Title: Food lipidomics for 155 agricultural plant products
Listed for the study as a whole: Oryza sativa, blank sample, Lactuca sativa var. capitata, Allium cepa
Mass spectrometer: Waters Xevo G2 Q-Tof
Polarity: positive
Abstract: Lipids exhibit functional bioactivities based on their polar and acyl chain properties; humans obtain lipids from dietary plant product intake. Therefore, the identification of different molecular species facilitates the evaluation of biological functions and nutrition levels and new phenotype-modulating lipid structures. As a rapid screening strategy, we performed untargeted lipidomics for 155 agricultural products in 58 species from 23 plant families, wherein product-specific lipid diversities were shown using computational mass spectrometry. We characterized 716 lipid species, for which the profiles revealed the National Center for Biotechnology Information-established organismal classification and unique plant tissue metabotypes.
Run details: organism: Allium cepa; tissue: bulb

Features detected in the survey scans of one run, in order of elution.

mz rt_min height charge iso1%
338.347 10.75 3.5e2 - -
689.494 10.76 3.2e2 - -
199.168 10.77 2.8e2 - -
167.036 10.78 3.8e2 - -
241.207 10.78 3.1e2 - -
1218.927 10.78 5.8e2 - -
338.339 10.78 4.1e2 - -
279.165 10.79 4.6e2 - -
279.092 10.79 3.1e2 - -
392.292 10.80 6.0e2 - -
712.471 10.80 3.0e2 - -
129.099 10.81 6.4e2 - -
688.497 10.82 5.5e2 - -
170.129 10.83 8.4e2 - -
392.286 10.83 4.1e2 - -
1128.066 10.83 3.1e2 - -
188.957 10.83 1.0e3 - -
130.054 10.84 3.2e2 - -
693.463 10.84 3.1e2 - -
279.169 10.85 3.1e2 - -
712.471 10.86 4.8e2 - -
988.935 10.86 2.8e2 - -
950.912 10.86 2.8e2 - -
167.035 10.87 4.5e2 - -
689.489 10.87 3.9e2 - -
129.102 10.87 6.9e2 - -
171.149 10.87 4.0e2 - -
427.375 10.87 3.0e2 - -
171.136 10.87 4.2e2 - -
392.281 10.87 3.7e2 - -
279.155 10.87 3.2e2 - -
241.205 10.88 3.8e2 - -
190.958 10.88 9.8e2 - -
694.737 10.88 4.4e2 - -
690.488 10.88 2.9e2 - -
125.110 10.91 3.0e2 - -
111.094 10.91 3.4e2 - -
688.487 10.92 8.2e2 - -
427.382 10.92 3.2e2 - -
130.053 10.93 3.5e2 - -
694.736 10.93 6.8e2 - -
712.486 10.93 3.4e2 - -
111.091 10.93 3.1e2 - -
167.038 10.93 2.9e2 - -
171.151 10.94 4.4e2 - -
149.932 10.94 9.5e2 - -
139.046 10.94 4.7e2 - -
207.162 10.95 6.3e2 - -
169.088 10.95 3.7e2 - -
693.456 10.95 3.9e2 - -
221.157 10.95 3.2e2 - -
188.960 10.96 9.7e2 - -
688.475 10.96 3.8e2 - -
125.108 10.96 4.2e2 - -
392.290 10.97 5.6e2 - -
129.106 10.98 5.5e2 - -
782.577 10.99 3.5e2 - -
167.039 10.99 4.1e2 - -
167.029 11.00 7.9e2 - -
190.955 11.00 6.1e2 - -
199.170 11.01 3.0e2 - -
188.956 11.01 7.8e2 - -
710.480 11.02 2.8e2 - -
689.500 11.03 3.4e2 - -
118.088 11.03 3.2e2 - -
279.155 11.04 4.1e2 - -
392.299 11.04 3.0e2 - -
188.959 11.04 6.9e2 - -
207.151 11.04 5.1e2 - -
139.119 11.05 4.1e2 - -
714.502 11.05 3.3e2 - -
188.959 11.07 7.6e2 - -
149.931 11.07 9.3e2 - -
171.147 11.07 3.8e2 - -
149.928 11.08 9.6e2 - -
129.104 11.08 4.4e2 - -
167.032 11.08 4.1e2 - -
688.513 11.08 3.5e2 - -
169.140 11.08 2.8e2 - -
338.339 11.09 6.5e2 - -
392.295 11.09 4.1e2 - -
758.565 11.10 2.8e2 - -
111.090 11.11 4.5e2 - -
167.030 11.11 3.6e2 - -
688.487 11.12 9.7e2 - -
338.344 11.12 4.6e2 - -
139.042 11.12 3.0e2 - -
169.135 11.12 4.7e2 - -
111.092 11.13 7.5e2 - -
392.284 11.13 6.5e2 - -
427.380 11.13 4.6e2 - -
219.177 11.14 5.6e2 - -
712.501 11.14 4.7e2 - -
130.050 11.14 3.5e2 - -
167.035 11.14 5.6e2 - -
710.471 11.15 4.0e2 - -
716.521 11.15 3.0e2 - -
241.205 11.16 3.4e2 - -
118.089 11.16 2.9e2 - -
689.500 11.17 4.6e2 - -
871.581 11.17 3.2e2 - -
151.117 11.17 3.1e2 - -
209.081 11.18 3.3e2 - -
279.157 11.18 4.6e2 - -
207.159 11.18 2.8e2 - -
1234.137 11.19 4.6e2 - -
190.957 11.20 8.0e2 - -
169.131 11.20 4.9e2 - -
693.447 11.20 4.0e2 - -
1284.998 11.20 5.6e2 - -
199.175 11.20 4.0e2 - -
129.100 11.21 3.0e2 - -
171.146 11.21 3.7e2 - -
241.203 11.22 4.2e2 - -
392.283 11.23 7.2e2 - -
338.333 11.23 5.1e2 - -
690.495 11.23 3.4e2 - -
716.519 11.23 3.1e2 - -
782.562 11.23 3.0e2 - -
1235.137 11.23 6.9e2 1 33
207.156 11.23 3.7e2 - -
1286.004 11.23 3.5e2 - -
129.106 11.23 3.0e2 - -
149.024 11.24 1.0e3 - -
188.962 11.24 7.7e2 - -
279.162 11.24 3.7e2 - -
1234.164 11.24 4.1e2 - -
690.523 11.24 3.2e2 - -
427.373 11.24 2.9e2 - -
1282.979 11.25 7.9e2 - -
142.934 11.25 3.3e2 - -
688.483 11.26 5.0e2 - -
188.959 11.26 1.0e3 - -
118.087 11.27 2.8e2 - -
392.287 11.27 5.6e2 - -
712.483 11.27 4.0e2 - -
190.957 11.28 1.0e3 - -
129.106 11.28 3.1e2 - -
167.039 11.28 4.8e2 - -
1234.133 11.28 4.0e2 - -
169.132 11.28 3.5e2 - -
449.336 11.28 3.4e2 - -
167.034 11.29 5.9e2 - -
693.450 11.29 2.9e2 - -
118.085 11.29 3.7e2 - -
392.277 11.30 4.4e2 - -
690.507 11.30 4.0e2 - -
688.473 11.30 5.0e2 - -
171.149 11.30 3.8e2 - -
1195.065 11.31 5.6e2 - -
712.496 11.31 4.1e2 - -
1282.008 11.31 2.8e2 - -
199.168 11.32 3.0e2 - -
170.129 11.32 9.8e2 - -
1282.956 11.32 4.2e2 - -
128.110 11.33 4.6e2 - -
190.959 11.34 9.9e2 - -
1197.130 11.34 5.0e2 - -
118.088 11.34 4.6e2 - -
338.346 11.34 3.2e2 - -
782.569 11.34 3.0e2 - -
188.962 11.35 6.8e2 - -
1286.969 11.35 3.1e2 - -
716.526 11.35 2.8e2 - -
129.103 11.35 5.2e2 - -
688.501 11.35 4.0e2 - -
171.144 11.37 3.4e2 - -
207.160 11.37 2.8e2 - -
695.460 11.38 3.0e2 - -
1237.147 11.39 3.4e2 - -
1288.008 11.39 4.9e2 1 54
1198.132 11.39 4.3e2 - -
338.340 11.39 3.7e2 - -
1284.987 11.40 6.7e2 - -
167.035 11.40 5.9e2 - -
392.302 11.40 3.9e2 - -
199.171 11.40 3.2e2 - -
1285.993 11.40 1.1e3 1 82
279.160 11.41 5.5e2 - -
118.089 11.41 4.0e2 - -
149.934 11.42 8.9e2 - -
1285.007 11.42 7.3e2 - -
1286.993 11.42 6.6e2 1 54
782.566 11.43 3.5e2 - -
1283.986 11.43 9.0e2 - -
171.146 11.43 6.8e2 - -
149.926 11.44 3.9e2 - -
118.085 11.44 3.0e2 - -
1197.127 11.44 7.9e2 - -
149.933 11.45 1.0e3 - -
130.052 11.46 3.4e2 - -
207.158 11.47 5.6e2 - -
710.476 11.47 3.0e2 - -
241.201 11.48 4.4e2 - -
1284.002 11.48 3.8e2 - -
190.959 11.49 8.8e2 - -
413.266 11.49 2.8e2 - -
392.287 11.49 9.5e2 - -
167.037 11.49 4.7e2 - -
710.462 11.49 3.0e2 - -
